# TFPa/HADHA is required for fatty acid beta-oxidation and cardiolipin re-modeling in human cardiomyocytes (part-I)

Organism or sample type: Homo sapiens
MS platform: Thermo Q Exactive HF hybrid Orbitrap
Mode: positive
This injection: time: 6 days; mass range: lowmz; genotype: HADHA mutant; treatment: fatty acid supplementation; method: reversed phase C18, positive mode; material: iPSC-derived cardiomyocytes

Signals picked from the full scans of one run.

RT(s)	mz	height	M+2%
81	518.321	1.0e6	-
81	576.280	2.2e5	-
82	131.163	4.4e5	-
83	522.355	1.8e6	5
83	332.331	1.2e6	-
85	450.357	1.4e6	6
85	124.087	4.0e5	-
88	424.342	1.7e6	4
88	417.368	2.4e5	-
88	198.177	2.2e5	-
89	228.232	1.8e6	-
89	352.246	9.0e5	-
89	170.117	8.4e5	-
89	172.133	6.5e5	-
89	153.091	3.6e5	-
89	374.301	3.3e5	-
89	135.080	1.8e5	-
90	444.368	1.6e6	5
90	198.176	2.2e5	-
90	544.337	1.9e5	-
92	360.253	4.9e5	-
92	532.337	2.4e5	-
92	284.331	2.0e6	-
92	480.309	2.4e5	-
92	304.248	1.8e5	-
92	332.279	1.6e5	-
93	480.344	3.3e5	-
93	135.084	1.7e5	-
93	370.295	1.9e5	-
93	299.258	1.6e5	-
94	256.300	2.1e6	-
94	330.242	5.2e5	-
95	270.315	3.5e5	-
95	172.133	1.1e6	-
95	352.246	6.4e5	-
95	188.128	5.2e5	-
95	374.301	2.8e5	-
95	170.117	2.7e5	-
95	198.176	2.2e5	-
95	417.368	1.8e5	-
95	388.187	1.6e5	-
96	438.298	4.5e5	-
96	482.360	3.0e5	-
96	304.300	2.7e5	-
98	476.373	2.5e5	-
99	254.248	1.9e5	-
99	278.248	4.3e5	-
99	124.087	4.0e5	-
99	470.384	2.0e5	-
100	326.378	3.2e5	-
100	450.357	6.7e5	-
101	590.296	6.4e5	23
101	127.586	6.4e5	-
101	127.589	3.9e5	-
101	600.324	2.8e5	-
101	323.305	2.4e5	-
101	127.837	1.7e5	-
101	594.307	1.6e5	-
102	214.070	2.1e5	-
102	648.254	1.9e5	64
102	346.239	2.4e5	-
102	331.217	2.2e5	-
103	395.399	1.5e6	-
104	131.163	5.6e5	-
105	508.376	2.4e5	-
105	464.314	3.9e5	-
106	198.177	2.4e5	-
106	196.161	1.9e5	-
106	228.105	1.7e5	-
106	187.061	4.9e5	-
109	288.922	1.9e5	-
110	214.074	2.8e5	-
110	452.373	6.5e5	-
110	214.102	6.0e5	-
111	135.084	1.9e5	-
112	318.219	6.5e5	-
112	164.930	3.1e5	-
112	170.154	2.9e5	-
112	432.203	1.7e5	-
112	353.352	1.6e5	-
112	245.226	1.6e6	-
112	297.290	1.1e6	-
112	224.201	4.8e5	-
112	184.170	4.0e5	-
112	364.216	3.6e5	-
112	210.185	3.1e5	-
112	156.138	2.5e5	-
112	142.123	2.5e5	-
112	182.154	2.2e5	-
112	196.159	1.7e5	-
113	367.368	2.4e5	-
113	340.295	2.1e5	-
113	581.501	2.0e5	-
113	381.384	1.9e5	-
113	324.301	5.4e5	-
114	214.080	7.1e5	-
114	524.371	4.8e5	-
114	421.415	3.4e5	-
115	220.934	2.1e5	-
115	460.269	1.6e5	-
116	401.266	1.3e6	-
116	427.361	1.8e5	-
116	529.357	1.7e5	-
117	463.130	2.3e5	26
117	196.180	1.6e5	-
118	214.102	6.6e5	-
118	135.084	2.1e5	-
118	144.175	1.7e5	-
119	559.519	2.2e5	-
120	377.266	2.4e5	-
120	426.357	8.4e5	-
121	401.266	2.5e5	-
121	309.326	1.9e5	-
123	360.362	2.5e5	-
123	300.289	1.8e5	-
124	214.074	2.8e5	-
125	546.353	4.8e5	-
126	198.177	2.4e5	-
126	282.279	2.0e5	-
126	317.115	1.7e5	-
127	478.389	3.7e5	-
128	196.159	1.7e5	-
128	482.324	5.8e5	-
128	504.305	1.9e5	-
131	214.070	1.7e5	-
131	314.341	1.6e5	-
132	131.162	7.5e5	-
132	258.097	2.0e5	-
132	570.457	1.7e5	-
133	526.431	2.6e5	-
134	482.405	4.8e5	-
135	438.378	9.1e5	-
135	377.326	1.7e5	-
135	410.262	1.1e6	-
135	394.352	8.6e5	-
135	387.279	8.5e5	-
135	297.290	5.0e5	-
136	141.000	2.1e6	-
136	278.245	1.9e6	-
136	350.326	5.4e5	-
136	301.321	4.8e5	-
136	533.501	3.2e5	-
136	306.300	2.1e5	-
136	142.948	2.0e5	-
136	333.300	1.7e5	-
136	316.296	2.3e5	-
136	214.109	1.7e5	-
137	312.362	1.9e5	-
137	125.107	2.0e5	-
137	366.264	6.3e5	-
139	214.102	6.6e5	-
139	214.105	3.2e5	-
139	212.074	2.2e5	-
139	424.263	1.1e6	3
139	214.099	6.2e5	-
140	454.389	8.8e5	-
140	452.294	4.5e5	-
142	286.229	9.0e5	-
142	269.226	8.0e5	-
142	367.267	1.8e5	-
142	317.115	1.7e5	-
142	430.389	1.7e5	-
143	380.279	2.9e5	-
143	211.193	2.1e5	-
143	132.138	2.0e5	-
143	135.084	2.3e5	-
143	278.893	2.1e5	-
144	188.055	3.2e5	-
144	353.266	2.6e5	-
146	156.113	8.3e5	-
146	466.329	8.0e5	-
146	288.287	4.8e5	-
146	434.219	3.0e5	-
146	488.310	2.6e5	-
146	424.190	1.9e5	-
147	299.305	1.7e6	-
147	140.885	1.7e6	-
147	247.242	1.5e6	-
147	140.888	1.0e6	-
147	236.168	7.2e5	-
147	141.136	6.5e5	-
147	226.216	5.3e5	-
147	212.201	4.5e5	-
147	647.502	4.5e5	-
147	141.139	4.2e5	-
147	184.170	3.2e5	-
147	240.232	3.1e5	-
147	170.154	2.9e5	-
147	728.618	3.7e5	-
147	918.746	1.7e5	-
148	408.293	8.4e5	-
148	326.316	7.0e5	-
148	495.361	5.0e5	-
148	129.102	5.2e5	-
148	320.235	4.0e5	-
149	214.100	6.3e5	-
149	366.231	5.2e5	-
149	403.281	4.7e5	-
149	174.128	2.1e5	-
149	342.311	3.0e5	-
149	198.177	2.5e5	-
151	270.279	2.1e5	-
151	196.180	1.6e5	-
152	423.431	9.4e5	-
152	353.266	3.2e5	-
152	144.982	2.0e5	-
155	403.282	1.9e5	-
156	379.282	6.1e5	-
156	434.172	1.9e5	-
158	214.080	7.5e5	-
158	259.147	3.5e5	-
159	414.321	1.8e5	-
160	419.277	3.8e5	-
160	278.893	1.9e5	-
162	226.951	2.4e5	-
162	174.128	2.3e5	-
163	296.295	6.0e5	-
163	379.282	1.1e6	-
163	308.295	3.7e5	-
163	347.248	3.5e5	-
163	270.279	4.7e5	-
163	135.084	2.6e5	-
164	520.368	4.0e5	-
164	196.161	1.7e5	-
165	188.055	3.2e5	-
165	323.196	1.7e5	-
167	226.180	5.9e5	-
167	228.196	2.0e6	-
167	431.384	1.6e6	5
167	408.308	9.6e5	-
167	270.243	3.4e5	-
167	250.178	3.3e5	-
167	430.364	3.3e5	-
167	473.431	3.2e5	-
167	244.191	1.9e5	-
168	413.323	2.0e5	-
169	582.207	1.9e5	-
169	554.176	1.2e6	33
169	371.101	4.0e5	-
172	387.279	2.6e5	-
172	220.934	1.8e5	-
172	130.162	1.8e5	-
173	141.000	2.1e6	-
174	216.923	3.3e5	-
174	296.295	2.6e5	-
174	430.389	2.3e5	-
174	164.920	2.2e5	-
175	523.324	5.4e5	-
175	317.115	2.8e5	-
175	211.193	2.6e5	-
175	588.446	2.3e5	-
175	225.209	2.1e5	-
175	518.369	1.2e6	-
175	546.400	5.2e5	-
176	431.384	1.8e6	-
176	226.180	4.4e5	-
176	473.431	3.1e5	-
176	487.447	1.9e5	-
177	408.308	1.2e6	-
177	244.191	7.8e5	-
177	270.243	4.1e5	-
177	430.364	3.4e5	-
177	328.321	2.2e5	-
177	250.178	2.2e5	-
177	310.310	3.4e5	-
177	371.240	3.4e5	-
177	429.252	2.8e5	-
177	497.239	1.9e5	-
177	763.515	1.7e5	-
178	711.574	1.5e6	12
178	327.289	7.5e5	-
178	383.256	4.8e5	-
178	435.269	3.5e5	-
178	253.252	1.8e5	-
178	425.240	1.8e5	-
178	773.544	1.7e5	-
178	543.154	1.7e5	-
178	129.102	5.2e5	-
178	351.308	2.1e5	-
178	196.180	1.7e5	-
179	274.274	1.9e5	-
179	541.157	1.6e5	-
179	135.084	3.4e5	-
179	214.105	3.0e5	-
179	390.357	2.2e5	-
179	138.091	2.0e5	-
179	214.109	2.0e5	-
179	338.233	1.7e5	-
179	214.031	1.6e5	-
179	196.159	1.7e5	-
180	456.405	3.0e5	-
180	125.107	1.9e5	-
180	256.820	1.6e5	-
181	278.893	1.7e5	-
181	464.316	3.0e5	-
181	214.953	1.6e5	-
182	187.057	3.1e5	-
182	317.115	2.8e5	-
182	164.920	2.0e5	-
182	381.283	1.9e5	-
182	510.436	1.8e5	-
182	258.097	2.1e5	-
182	211.193	1.9e5	-
183	339.287	5.2e5	-
183	395.277	4.8e5	-
183	466.410	2.5e5	-
183	198.177	2.3e5	-
183	303.147	1.6e5	-
183	144.175	3.2e5	-
183	323.196	1.8e5	-
183	439.318	1.6e5	-
184	422.383	2.7e5	-
184	302.144	1.3e6	-
184	431.313	2.9e5	-
184	130.162	2.3e5	-
185	329.353	4.6e5	-
185	344.327	2.9e5	-
185	378.358	1.9e5	-
185	325.321	8.6e5	-
185	589.564	6.8e5	-
185	344.352	3.3e5	-
185	141.893	2.8e5	-
185	301.321	2.3e5	-
185	497.377	2.2e5	-
185	328.332	1.9e5	-
185	612.404	1.7e5	-
186	129.102	6.2e5	-
186	539.208	2.2e5	-
186	371.399	1.8e5	-
186	210.058	1.7e5	-
186	236.167	9.8e5	-
186	682.598	4.7e5	-
186	281.165	4.7e5	-
186	405.319	4.0e5	-
186	537.210	2.7e5	-
186	415.211	2.2e5	-
186	140.068	1.9e5	-
187	387.279	4.5e5	-
187	560.400	3.6e5	-
187	489.280	1.3e6	-
187	503.457	7.6e5	-
187	214.074	3.5e5	-
187	541.248	2.7e5	-
187	279.177	1.8e5	-
188	483.263	3.0e5	-
188	458.384	1.9e5	-
188	213.232	1.6e5	-
188	443.348	1.0e6	-
188	500.430	8.3e5	-
188	486.415	6.5e5	-
188	265.252	3.3e5	-
188	472.399	3.3e5	-
188	935.511	2.0e5	-
188	151.027	1.9e5	-
188	937.510	1.9e5	-
188	156.113	1.1e6	-
188	506.270	3.3e5	-
188	167.034	1.8e5	-
188	265.143	1.8e5	-
188	138.091	1.8e5	-
189	393.289	4.9e5	-
189	597.165	2.8e5	-
189	595.168	2.2e5	-
189	206.089	6.4e5	-
189	367.267	4.7e5	-
189	811.569	2.2e5	-
189	388.342	1.8e5	-
189	279.141	1.7e5	-
190	187.057	3.4e5	-
190	355.368	2.8e5	-
190	121.028	1.7e5	-
191	332.292	6.5e5	-
191	352.248	4.4e5	-
191	401.341	3.7e5	-
191	323.196	2.5e5	-
191	380.279	9.1e5	-
192	142.948	1.7e5	-
192	449.399	1.4e6	-
192	489.391	8.6e5	-
192	164.930	3.2e5	-
192	130.161	2.8e5	-
192	528.326	1.9e5	-
192	512.468	1.8e5	-
193	135.084	3.5e5	-
193	381.283	2.7e5	-
193	362.342	3.5e5	-
193	142.004	1.9e5	-
193	214.147	1.6e5	-
193	226.951	3.3e5	-
193	170.096	2.4e5	-
193	338.233	1.9e5	-
194	489.313	3.5e5	-
194	269.226	3.4e5	-
194	576.417	2.4e5	-
194	534.371	2.3e5	-
194	511.295	2.2e5	-
194	206.894	1.6e5	-
194	381.297	1.4e6	-
194	435.322	3.9e5	-
194	298.310	3.1e5	-
